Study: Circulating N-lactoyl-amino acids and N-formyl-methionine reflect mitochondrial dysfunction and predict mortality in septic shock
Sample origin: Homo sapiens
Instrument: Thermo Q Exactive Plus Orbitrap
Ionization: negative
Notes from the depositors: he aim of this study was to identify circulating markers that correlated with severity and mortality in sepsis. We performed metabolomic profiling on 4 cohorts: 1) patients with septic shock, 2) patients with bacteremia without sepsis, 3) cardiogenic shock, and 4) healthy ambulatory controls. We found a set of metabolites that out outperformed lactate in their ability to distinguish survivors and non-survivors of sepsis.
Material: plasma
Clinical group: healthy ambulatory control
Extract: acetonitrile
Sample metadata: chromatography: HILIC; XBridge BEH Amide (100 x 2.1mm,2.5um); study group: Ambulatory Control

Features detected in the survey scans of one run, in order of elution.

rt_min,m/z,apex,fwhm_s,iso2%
1.46,297.244,6.5e5,5,-
1.46,200.174,6.2e5,5,-
1.46,557.458,5.4e5,4,-
1.46,297.954,4.8e5,5,-
1.46,271.228,4.1e5,8,-
1.46,218.997,4.1e5,4,-
1.46,575.469,4.1e5,5,-
1.46,405.228,4.0e5,4,-
1.46,295.228,3.8e5,5,-
1.46,211.171,3.6e5,5,-
1.46,94.030,3.6e5,4,-
1.46,269.213,3.4e5,5,-
1.46,203.002,3.3e5,4,-
1.46,155.062,3.2e5,6,-
1.46,246.992,3.2e5,4,-
1.46,146.061,3.1e5,5,-
1.46,573.453,3.0e5,6,-
1.46,415.216,2.8e5,4,-
1.46,299.259,2.5e5,5,-
1.46,583.257,2.5e5,5,-
1.46,524.125,2.2e5,5,-
1.46,193.091,2.1e5,5,-
1.46,130.066,1.9e5,6,-
1.46,577.485,1.7e5,5,-
1.46,258.044,1.5e5,4,-
1.46,258.008,1.5e5,5,-
1.46,431.317,1.5e5,5,-
1.46,79.957,1.3e5,5,-
1.46,223.134,1.1e5,5,-
1.46,501.395,9.7e4,4,-
1.46,473.364,9.7e4,8,-
1.46,136.041,9.6e4,16,-
1.46,159.058,9.6e4,6,-
1.46,319.228,8.8e4,12,-
1.46,549.453,8.4e4,5,-
1.46,160.040,6.2e4,9,-
1.46,337.238,5.1e4,15,-
1.48,312.823,6.7e5,9,-
1.48,283.957,4.8e5,6,-
1.48,221.155,4.3e5,8,-
